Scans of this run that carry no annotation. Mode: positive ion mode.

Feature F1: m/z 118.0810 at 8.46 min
118.087 (100)
118.130 (14)

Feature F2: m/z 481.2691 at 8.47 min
148.045 (52)
162.910 (45)
179.041 (100)
184.889 (58)
243.001 (16)
255.079 (61)
310.230 (80)
383.192 (61)
442.331 (31)
479.249 (35)

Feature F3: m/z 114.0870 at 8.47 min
97.063 (100)

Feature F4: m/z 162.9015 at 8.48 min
123.081 (100)
130.056 (19)
136.083 (81)
146.069 (87)

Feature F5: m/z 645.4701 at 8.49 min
149.060 (33)
165.083 (48)
170.034 (32)
280.824 (28)
284.807 (34)
342.825 (42)
474.397 (33)
526.980 (31)
588.543 (51)
604.824 (39)
642.481 (37)
643.423 (38)
643.472 (100)
643.536 (29)

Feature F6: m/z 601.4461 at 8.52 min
129.050 (100)
164.987 (60)
168.100 (88)
206.869 (50)
207.111 (81)
240.917 (52)
251.138 (67)
293.138 (62)
302.861 (67)
380.020 (64)
422.778 (49)
431.246 (63)
451.851 (50)
533.420 (55)

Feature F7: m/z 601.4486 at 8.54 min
136.004 (70)
187.144 (76)
268.845 (76)
284.821 (100)
320.860 (62)
325.275 (96)
363.727 (50)
420.787 (58)
446.716 (72)
463.998 (52)
504.669 (60)
525.735 (54)
581.484 (69)
594.333 (55)

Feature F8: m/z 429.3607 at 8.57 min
149.103 (84)
158.957 (53)
171.116 (62)
175.109 (58)
179.102 (100)
182.129 (57)
202.135 (56)
207.210 (78)
227.072 (70)
251.173 (57)
260.843 (68)
393.362 (84)
406.970 (77)
426.373 (65)

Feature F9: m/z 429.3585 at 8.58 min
133.098 (61)
153.089 (32)
160.005 (31)
161.103 (46)
185.130 (30)
201.164 (43)
229.157 (37)
263.197 (34)
296.242 (43)
347.294 (33)
352.316 (37)
384.760 (39)
411.360 (100)
412.170 (36)

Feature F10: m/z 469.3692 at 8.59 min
162.904 (100)
162.962 (57)
178.973 (74)
184.889 (71)
187.146 (77)
203.088 (72)
224.900 (80)
230.094 (59)
270.239 (65)
296.909 (60)
342.761 (54)
451.350 (51)
451.384 (67)
467.369 (96)

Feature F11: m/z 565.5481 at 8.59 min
242.845 (7)
281.302 (26)
282.279 (85)
283.287 (16)
299.299 (41)
309.332 (14)
310.311 (100)
311.312 (24)
312.315 (7)
327.344 (9)
328.336 (15)
465.346 (10)
524.820 (7)
540.979 (12)

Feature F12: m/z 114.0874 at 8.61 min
86.058 (14)
114.090 (100)

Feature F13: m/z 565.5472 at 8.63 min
133.097 (7)
137.088 (6)
241.257 (6)
277.218 (9)
281.296 (22)
282.278 (84)
283.282 (14)
299.306 (26)
300.293 (6)
309.325 (13)
310.310 (100)
311.307 (7)
327.334 (22)
409.857 (7)

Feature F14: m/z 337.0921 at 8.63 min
130.098 (93)
186.102 (100)
275.201 (50)
290.272 (61)
321.314 (96)

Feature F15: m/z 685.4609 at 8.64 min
137.116 (100)
153.100 (64)
167.058 (75)
185.117 (53)
208.908 (83)
371.102 (56)
435.266 (100)
484.278 (82)
491.296 (67)
534.362 (73)
554.351 (96)
568.762 (66)
622.035 (54)
683.433 (64)

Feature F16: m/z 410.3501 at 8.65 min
84.042 (10)
95.015 (11)
130.049 (100)
131.054 (6)
132.055 (9)
157.015 (7)
164.923 (18)
190.898 (8)
265.097 (11)
346.825 (7)
347.258 (5)
348.902 (6)

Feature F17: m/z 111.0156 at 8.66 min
100.510 (94)
106.016 (71)
109.513 (100)

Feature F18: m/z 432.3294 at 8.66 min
248.013 (96)
342.807 (48)
371.144 (68)
384.740 (100)
385.728 (77)
386.803 (60)
427.690 (47)

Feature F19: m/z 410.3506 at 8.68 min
80.946 (79)
130.045 (82)
140.058 (81)
202.098 (100)
224.093 (89)
226.885 (21)
384.776 (69)
389.252 (81)
408.216 (80)

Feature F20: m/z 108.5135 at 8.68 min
99.510 (100)
100.435 (52)

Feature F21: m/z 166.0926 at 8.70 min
80.949 (93)
108.079 (100)
124.091 (81)

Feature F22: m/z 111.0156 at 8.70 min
97.008 (82)
98.012 (100)

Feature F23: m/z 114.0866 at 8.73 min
114.054 (12)
114.091 (100)

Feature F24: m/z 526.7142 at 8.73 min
163.908 (20)
173.096 (32)
186.113 (36)
190.901 (100)
191.901 (21)
208.908 (80)
211.021 (33)
313.257 (26)
320.865 (31)
338.835 (37)
419.782 (44)
421.415 (16)
446.724 (37)
482.808 (15)

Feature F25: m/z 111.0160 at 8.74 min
76.932 (17)
91.009 (100)
97.008 (83)

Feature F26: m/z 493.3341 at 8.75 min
121.101 (34)
162.905 (15)
243.139 (24)
264.896 (12)
327.248 (100)
328.260 (53)
350.232 (18)
409.783 (7)
446.375 (20)
470.767 (17)
477.419 (16)
491.044 (22)
491.674 (9)
491.794 (17)

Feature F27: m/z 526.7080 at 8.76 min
95.012 (12)
142.942 (13)
188.925 (15)
190.902 (100)
192.904 (22)
194.961 (11)
208.909 (22)
235.197 (21)
255.233 (12)
267.030 (8)
336.081 (17)
385.741 (11)
444.737 (19)
496.845 (13)

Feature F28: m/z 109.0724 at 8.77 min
98.510 (21)
109.073 (100)

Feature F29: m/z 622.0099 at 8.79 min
250.913 (41)
259.123 (58)
269.937 (78)
274.922 (40)
290.796 (42)
293.928 (42)
319.951 (39)
331.955 (100)
376.955 (47)
476.008 (43)
539.989 (47)
559.025 (44)
577.219 (43)
619.142 (40)

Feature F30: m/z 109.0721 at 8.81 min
90.503 (100)
109.074 (83)

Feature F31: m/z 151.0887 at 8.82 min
109.076 (73)
118.964 (28)
136.103 (100)

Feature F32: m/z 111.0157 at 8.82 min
108.516 (100)
109.515 (77)

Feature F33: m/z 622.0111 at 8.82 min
119.013 (40)
158.966 (43)
245.933 (44)
245.950 (39)
248.975 (77)
284.810 (54)
296.675 (58)
331.954 (49)
332.931 (40)
347.663 (56)
478.008 (50)
540.002 (44)
558.012 (100)
619.454 (45)

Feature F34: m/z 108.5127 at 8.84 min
88.004 (100)

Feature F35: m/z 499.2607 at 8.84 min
165.071 (54)
174.021 (51)
184.885 (49)
190.922 (50)
282.823 (40)
284.830 (75)
300.835 (85)
302.828 (78)
310.111 (55)
330.170 (59)
339.128 (54)
434.891 (45)
451.846 (50)
497.268 (100)

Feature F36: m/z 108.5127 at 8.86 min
108.080 (100)

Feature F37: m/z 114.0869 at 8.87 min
114.031 (13)
114.090 (100)
114.122 (24)

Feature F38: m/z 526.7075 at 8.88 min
111.080 (25)
133.101 (32)
190.901 (100)
231.105 (18)
321.910 (23)
322.826 (26)
353.437 (5)
358.811 (12)
445.147 (5)
490.053 (18)
507.404 (11)
524.408 (13)

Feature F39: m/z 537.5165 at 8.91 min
254.254 (1)
255.264 (2)
281.295 (28)
282.278 (100)
283.281 (20)
299.305 (24)
300.307 (8)
300.340 (2)
301.305 (2)
327.332 (1)
487.025 (1)

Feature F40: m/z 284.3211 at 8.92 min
162.200 (14)
210.878 (39)
215.884 (45)
220.867 (44)
222.230 (60)
226.188 (100)
233.904 (35)
251.918 (80)
261.888 (73)
265.054 (58)
279.905 (55)
281.002 (27)
282.313 (45)

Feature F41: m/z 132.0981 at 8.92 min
86.096 (84)
98.005 (53)
111.016 (100)
126.966 (32)

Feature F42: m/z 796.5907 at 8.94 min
147.106 (5)
199.163 (4)
220.854 (4)
227.199 (100)
228.208 (12)
256.154 (4)
453.388 (3)
473.216 (3)
485.355 (3)
493.301 (6)
540.343 (6)
666.076 (3)
766.878 (4)
793.538 (3)

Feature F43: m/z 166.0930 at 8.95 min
96.067 (21)
124.084 (22)
148.087 (15)
149.071 (14)
166.096 (100)

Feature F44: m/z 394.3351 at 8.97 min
150.955 (10)
158.967 (16)
199.096 (15)
255.202 (12)
276.273 (12)
291.160 (11)
322.255 (100)
322.340 (8)
323.250 (8)
346.800 (11)

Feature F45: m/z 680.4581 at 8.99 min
208.913 (19)
327.078 (34)
383.139 (38)
408.484 (26)
439.200 (88)
495.264 (75)
496.280 (27)
550.074 (19)
551.339 (73)
552.330 (47)
607.398 (62)
663.458 (100)
664.453 (33)
665.476 (39)

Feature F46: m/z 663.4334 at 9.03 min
333.985 (27)
383.134 (51)
384.150 (49)
439.204 (54)
440.200 (41)
482.399 (33)
495.262 (88)
496.267 (52)
534.886 (24)
551.331 (100)
552.329 (26)
607.384 (71)
616.902 (36)
661.152 (26)

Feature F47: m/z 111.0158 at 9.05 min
109.019 (100)

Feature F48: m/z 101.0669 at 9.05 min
80.326 (3)
92.427 (3)
101.071 (100)

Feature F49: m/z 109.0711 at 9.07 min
108.080 (13)
109.073 (100)
109.438 (6)

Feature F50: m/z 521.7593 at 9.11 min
186.992 (11)
190.903 (100)
206.917 (14)
209.914 (17)
254.144 (11)
288.834 (12)
302.828 (10)
319.228 (16)
328.148 (10)
362.829 (15)
385.746 (17)
437.289 (20)
476.704 (8)
519.380 (4)

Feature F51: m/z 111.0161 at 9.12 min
88.005 (100)
100.012 (34)
106.015 (37)

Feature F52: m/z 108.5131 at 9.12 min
99.510 (100)
104.739 (18)

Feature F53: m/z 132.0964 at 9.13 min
86.097 (46)
112.021 (38)
115.959 (6)
116.128 (3)
117.905 (30)
126.958 (27)
132.100 (100)

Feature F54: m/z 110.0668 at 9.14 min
92.020 (5)
97.006 (19)
98.956 (10)
110.070 (100)

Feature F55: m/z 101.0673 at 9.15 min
93.011 (3)
101.071 (100)

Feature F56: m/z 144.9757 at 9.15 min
121.965 (100)

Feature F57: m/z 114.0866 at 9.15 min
113.066 (9)
114.090 (100)
114.128 (12)
114.281 (2)

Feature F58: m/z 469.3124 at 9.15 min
154.089 (100)
161.057 (50)
247.132 (68)
284.811 (33)
318.070 (50)
335.094 (67)
344.764 (55)
413.091 (35)
449.826 (36)
462.028 (30)
467.391 (48)

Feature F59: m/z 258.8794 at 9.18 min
90.973 (66)
162.097 (58)
176.795 (16)
184.098 (41)
191.087 (59)
213.098 (64)
235.894 (28)
240.964 (73)
242.116 (93)
252.036 (11)
257.095 (60)
257.141 (100)

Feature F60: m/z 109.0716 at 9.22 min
108.083 (9)
109.073 (100)

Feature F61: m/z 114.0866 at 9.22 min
114.067 (33)
114.090 (100)
114.272 (3)

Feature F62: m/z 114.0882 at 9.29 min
113.030 (14)
113.094 (21)
114.062 (16)
114.090 (100)

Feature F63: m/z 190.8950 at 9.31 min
148.086 (100)
151.947 (66)
165.996 (16)
173.140 (86)

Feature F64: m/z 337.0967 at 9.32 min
110.070 (90)
190.901 (52)
209.760 (18)
213.109 (51)
218.940 (100)
256.158 (12)
335.156 (77)
335.213 (56)

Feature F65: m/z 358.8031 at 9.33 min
184.883 (20)
190.902 (100)
190.931 (19)
190.955 (18)
191.895 (32)
192.116 (27)
208.915 (18)
300.136 (20)
313.029 (16)
313.194 (16)
339.030 (18)
357.182 (49)
357.225 (15)
357.283 (16)

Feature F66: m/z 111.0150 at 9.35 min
100.010 (96)
109.023 (100)

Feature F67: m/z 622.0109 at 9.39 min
107.085 (100)
145.101 (88)
165.162 (76)
190.912 (65)
228.079 (70)
249.255 (73)
286.838 (70)
289.941 (63)
331.964 (87)
333.952 (70)
350.936 (73)
351.935 (75)
369.352 (60)
558.020 (73)

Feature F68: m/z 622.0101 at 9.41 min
176.970 (45)
227.926 (56)
229.921 (50)
284.828 (62)
290.927 (52)
339.112 (73)
345.971 (63)
385.761 (100)
393.956 (65)
452.960 (76)
455.970 (82)
458.917 (52)
504.674 (53)
518.013 (47)

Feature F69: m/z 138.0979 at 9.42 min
109.076 (29)
138.099 (100)

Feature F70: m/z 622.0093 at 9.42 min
190.901 (66)
198.953 (71)
208.921 (63)
208.993 (66)
227.078 (66)
267.937 (92)
274.925 (65)
291.828 (61)
335.178 (61)
363.200 (80)
451.032 (62)
471.551 (88)
478.004 (100)
600.870 (59)

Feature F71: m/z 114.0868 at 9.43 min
86.056 (29)
108.695 (4)
114.089 (100)

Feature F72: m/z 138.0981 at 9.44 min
120.035 (11)
138.099 (100)

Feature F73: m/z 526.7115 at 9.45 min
80.947 (12)
188.907 (12)
190.901 (100)
191.897 (13)
192.901 (23)
208.911 (9)
210.908 (10)
308.894 (8)
359.071 (9)
410.113 (10)
427.188 (11)
480.766 (8)
482.998 (12)
524.221 (8)

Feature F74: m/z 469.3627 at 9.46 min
90.975 (76)
263.111 (66)
284.804 (57)
287.223 (54)
293.124 (74)
299.132 (87)
303.913 (83)
335.213 (100)
341.187 (84)
400.989 (61)
444.150 (51)
451.349 (89)
453.312 (52)
467.416 (52)

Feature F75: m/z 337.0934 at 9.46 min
84.045 (100)
125.034 (59)
205.121 (79)
222.117 (38)
256.088 (47)
267.159 (43)
294.940 (45)
313.935 (52)
318.781 (55)
335.177 (59)
335.207 (40)

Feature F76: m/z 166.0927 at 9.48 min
100.089 (11)
124.089 (100)
125.083 (49)
126.164 (27)
149.071 (63)

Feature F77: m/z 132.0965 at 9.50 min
86.093 (22)
89.070 (19)
99.511 (23)
100.507 (37)
108.520 (34)
110.508 (25)
117.524 (31)
118.521 (31)
120.199 (4)
132.100 (100)

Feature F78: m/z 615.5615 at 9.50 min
115.072 (44)
127.150 (48)
173.078 (33)
206.898 (39)
242.858 (44)
262.880 (32)
361.192 (45)
367.265 (45)
456.757 (28)
539.318 (34)
560.548 (45)
567.979 (36)
612.481 (27)
613.502 (100)

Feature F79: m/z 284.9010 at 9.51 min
80.946 (54)
144.059 (98)
149.020 (63)
215.884 (66)
216.928 (39)
218.853 (20)
220.861 (44)
233.903 (100)
238.879 (53)
243.889 (52)
274.926 (50)
279.895 (41)
279.923 (85)
283.207 (25)

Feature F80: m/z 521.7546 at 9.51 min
188.893 (12)
190.903 (100)
191.902 (28)
208.896 (15)
208.906 (19)
216.112 (23)
257.096 (22)
290.842 (13)
308.837 (12)
352.944 (18)
356.840 (12)
504.322 (19)
518.369 (21)
519.419 (16)

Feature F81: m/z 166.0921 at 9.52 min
124.081 (19)
125.085 (21)
149.083 (16)
166.095 (100)

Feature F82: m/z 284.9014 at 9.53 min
80.946 (50)
114.065 (57)
233.924 (85)
236.888 (36)
243.152 (48)
251.908 (100)
261.891 (46)
261.925 (52)
267.132 (56)
279.918 (51)
280.905 (78)
281.896 (60)

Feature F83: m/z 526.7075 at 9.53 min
190.901 (100)
216.163 (16)
231.089 (41)
242.008 (20)
361.276 (15)
371.158 (14)
399.159 (22)
461.709 (23)
500.724 (18)
511.275 (14)
524.364 (19)

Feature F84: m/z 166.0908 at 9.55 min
124.083 (48)
125.081 (16)
148.084 (24)
166.095 (100)

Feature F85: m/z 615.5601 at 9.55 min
99.079 (85)
117.087 (68)
167.085 (100)
190.895 (62)
217.104 (64)
218.913 (68)
284.813 (56)
374.888 (71)
445.996 (50)
486.973 (68)
500.771 (67)
522.800 (74)
523.115 (56)
596.965 (86)

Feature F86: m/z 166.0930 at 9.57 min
107.058 (64)
124.086 (36)
125.081 (97)
147.079 (23)
166.093 (100)

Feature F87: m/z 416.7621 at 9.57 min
80.949 (77)
80.970 (98)
82.948 (82)
165.924 (61)
190.901 (100)
229.036 (61)
248.866 (47)
279.092 (54)
347.003 (76)
373.083 (49)
374.868 (60)
378.746 (52)
400.837 (56)
414.297 (49)

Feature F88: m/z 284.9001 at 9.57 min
90.972 (63)
174.863 (14)
233.896 (59)
240.924 (67)
246.910 (43)
279.904 (100)

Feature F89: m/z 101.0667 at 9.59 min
100.110 (17)
101.068 (100)

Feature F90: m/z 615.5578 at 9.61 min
80.947 (54)
144.061 (99)
200.859 (81)
242.857 (100)
279.062 (68)
311.104 (58)
317.172 (74)
342.962 (54)
406.858 (82)
449.128 (74)
450.986 (51)
612.433 (52)
613.389 (88)
613.555 (68)

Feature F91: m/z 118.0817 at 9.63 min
114.946 (100)

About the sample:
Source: Homo sapiens
Instrument: maXis
Preparation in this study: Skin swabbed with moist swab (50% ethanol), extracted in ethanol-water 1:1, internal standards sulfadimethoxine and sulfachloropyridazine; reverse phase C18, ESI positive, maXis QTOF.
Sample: material: facial skin swab; method: C18 reverse phase, ESI positive, maXis; clinical group: healthy; extract: ethanol-water 1:1
Dataset: Shiseido skin samples
